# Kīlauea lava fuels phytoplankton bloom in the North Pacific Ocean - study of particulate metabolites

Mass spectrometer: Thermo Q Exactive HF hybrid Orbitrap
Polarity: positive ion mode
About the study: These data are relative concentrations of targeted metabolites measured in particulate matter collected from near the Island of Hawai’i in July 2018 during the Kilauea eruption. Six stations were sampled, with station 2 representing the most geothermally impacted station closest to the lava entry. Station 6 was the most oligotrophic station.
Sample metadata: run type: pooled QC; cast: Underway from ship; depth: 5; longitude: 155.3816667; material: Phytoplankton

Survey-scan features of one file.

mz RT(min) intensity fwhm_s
275.2582 10.78 5.9e4 4
151.0052 10.78 3.5e4 7
102.0275 10.78 7.5e4 9
94.5469 10.79 9.4e4 12
311.9048 10.79 4.9e4 114
188.5634 10.81 1.5e5 3
95.0496 10.81 1.0e5 3
156.9906 10.83 1.4e5 5
111.0235 10.84 3.3e4 3
131.0350 10.84 4.0e4 5
188.5634 10.86 1.3e5 2
319.9367 10.86 5.0e4 126
195.0316 10.87 4.9e4 221
389.1117 10.87 3.4e4 2
156.9906 10.88 1.4e5 8
188.5633 10.88 1.3e5 2
183.9883 10.88 3.3e4 9
111.0206 10.88 4.3e5 12
101.7689 10.88 3.1e4 23
209.0767 10.89 6.7e4 5
95.0496 10.89 1.0e5 3
122.5562 10.89 5.5e4 11
144.9943 10.89 5.0e4 7
144.9966 10.90 3.1e4 8
111.5216 10.91 3.8e4 5
200.9910 10.91 3.3e4 2
222.6291 10.91 4.6e4 4
228.2323 10.92 6.9e4 5
232.1697 10.92 5.4e4 3
102.0273 10.94 8.4e4 3
125.0380 10.94 7.0e4 148
94.5460 10.94 1.2e5 12
139.0065 10.94 3.2e4 10
121.0286 10.95 4.6e4 5
217.0753 10.95 3.8e4 4
91.0547 10.95 5.9e5 3
358.2013 10.95 2.4e5 3
190.0499 10.95 2.3e5 4
335.1253 10.95 2.1e5 3
343.0966 10.95 6.0e4 4
397.0960 10.95 5.2e4 3
330.1700 10.95 5.1e4 3
111.5219 10.95 3.8e4 3
205.0860 10.96 1.9e5 3
200.9906 10.96 3.2e4 3
102.0917 10.97 1.0e5 8
129.0404 10.99 5.5e4 126
394.3529 10.99 4.1e4 4
151.0052 10.99 3.5e4 5
209.5730 10.99 3.2e4 12
95.0496 10.99 1.3e5 6
222.6271 10.99 5.8e4 7
124.0413 10.99 5.4e4 11
188.5634 11.00 1.6e5 7
355.2819 11.00 4.4e4 5
350.3265 11.00 5.7e4 5
554.2567 11.00 4.4e4 13
274.0896 11.00 3.3e4 16
111.0205 11.01 4.4e5 13
519.2196 11.01 6.5e4 6
131.0350 11.02 3.8e4 4
156.9906 11.02 1.3e5 5
94.5467 11.02 9.9e4 5
111.5221 11.04 4.0e4 5
214.9862 11.04 4.8e4 28
181.0477 11.05 1.7e5 154
222.6275 11.05 5.7e4 10
188.5634 11.06 1.7e5 10
330.3366 11.06 1.7e5 4
111.5219 11.06 3.6e4 7
309.9079 11.06 1.2e5 347
209.0767 11.06 8.8e4 7
102.0426 11.06 4.9e4 13
125.0454 11.07 6.0e4 25
111.5378 11.07 4.1e4 3
190.0582 11.07 3.3e4 10
102.0917 11.07 8.7e4 7
139.0069 11.07 3.5e4 8
95.0496 11.08 1.1e5 9
111.5380 11.08 4.8e4 8
156.9906 11.09 1.3e5 10
209.0767 11.10 7.5e4 9
131.0350 11.10 4.8e4 16
124.0414 11.11 4.7e4 5
110.5189 11.12 1.3e5 416
102.0276 11.13 9.6e4 16
122.5384 11.13 5.4e4 4
123.5474 11.13 4.6e4 3
307.9108 11.14 1.3e5 362
94.5459 11.14 1.1e5 3
218.1568 11.15 3.5e4 2
102.0917 11.17 9.4e4 7
124.0413 11.17 5.1e4 7
94.5461 11.18 1.2e5 3
122.5387 11.18 5.1e4 2
111.0236 11.19 3.2e4 4
349.2737 11.19 1.2e5 2
299.2580 11.22 6.4e4 7
95.0495 11.23 9.3e4 2
111.5378 11.23 4.4e4 3
103.9559 11.24 2.4e5 41
102.0410 11.24 8.1e4 22
122.5562 11.24 5.4e4 14
222.6272 11.24 5.0e4 5
139.0288 11.24 3.4e4 30
144.9679 11.25 3.8e4 27
156.9906 11.26 1.4e5 3
209.0765 11.26 8.2e4 1
111.5380 11.26 5.2e4 3
94.5461 11.26 1.1e5 9
95.0496 11.27 9.7e4 4
124.0415 11.27 5.5e4 9
199.9880 11.28 4.6e5 13
111.5222 11.28 4.4e4 13
213.9829 11.29 7.9e5 518
188.5634 11.29 1.4e5 2
122.5572 11.29 5.3e4 1
214.9831 11.29 3.2e4 11
126.5422 11.29 5.7e4 6
114.0174 11.30 5.0e4 4
102.0917 11.31 8.6e4 7
222.6277 11.31 5.4e4 5
452.3947 11.31 5.0e4 5
124.0451 11.31 3.7e4 11
111.0205 11.32 4.4e5 8
95.0496 11.32 8.5e4 6
156.9906 11.32 1.6e5 3
188.5634 11.32 1.4e5 5
94.5461 11.33 1.2e5 4
122.5564 11.33 5.1e4 10
408.3685 11.34 9.4e4 5
156.9907 11.35 1.3e5 6
391.3419 11.35 7.8e4 5
122.5385 11.35 5.0e4 12
144.9708 11.35 4.8e4 6
102.0426 11.35 4.6e4 10
122.5583 11.35 3.2e4 5
111.0206 11.36 4.1e5 1
413.3239 11.36 4.2e4 5
102.0257 11.37 4.7e4 10
111.5379 11.37 3.7e4 3
94.5463 11.38 9.7e4 9
369.2977 11.38 5.2e4 5
364.3422 11.39 6.5e4 5
197.0199 11.39 5.1e4 3
188.5634 11.40 2.9e5 1
102.0917 11.41 1.1e5 9
219.0475 11.41 5.2e4 16
172.1696 11.41 3.1e4 11
319.0537 11.42 3.2e5 6
196.0480 11.42 3.1e5 5
215.0895 11.42 2.4e5 6
199.1805 11.42 2.3e5 7
278.0271 11.42 2.2e5 10
95.0496 11.42 2.2e5 2
370.0664 11.42 2.2e5 6
279.1592 11.42 1.7e5 6
187.1264 11.42 1.6e5 4
228.2323 11.42 1.6e5 5
391.2843 11.42 1.3e5 6
339.0686 11.42 1.3e5 5
180.0729 11.42 1.3e5 7
274.0896 11.42 1.3e5 2
148.1120 11.42 1.2e5 9
189.0597 11.42 1.2e5 10
167.5484 11.42 1.2e5 8
186.1853 11.42 1.0e5 7
215.0867 11.42 1.0e5 14
163.1329 11.42 9.3e4 8
199.0536 11.42 9.0e4 7
198.1853 11.42 8.2e4 6
231.1161 11.42 7.6e4 11
182.0270 11.42 7.6e4 9
380.0952 11.42 7.0e4 5
293.9993 11.42 6.7e4 6
140.1434 11.42 5.2e4 7
228.1051 11.42 4.7e4 11
202.1227 11.42 4.2e4 3
317.0911 11.42 3.9e4 5
212.9859 11.42 3.7e4 37
419.8081 11.42 3.7e4 66
309.1309 11.42 3.6e4 4
176.5537 11.42 3.4e4 2
185.1149 11.42 3.4e4 15
95.0860 11.42 3.2e4 12
111.0206 11.42 3.9e5 3
128.1072 11.42 7.1e4 8
403.2328 11.42 5.0e4 3
113.0600 11.42 4.1e4 10
180.5437 11.42 3.7e4 4
329.0398 11.42 3.3e4 8
143.0604 11.43 3.2e5 347
144.1384 11.43 1.1e5 14
101.0795 11.43 7.0e4 17
197.0202 11.43 5.9e4 11
190.0582 11.43 5.6e4 5
213.2837 11.43 4.8e4 5
131.0351 11.43 4.8e4 12
394.8275 11.43 4.6e4 205
214.8999 11.43 4.5e4 5
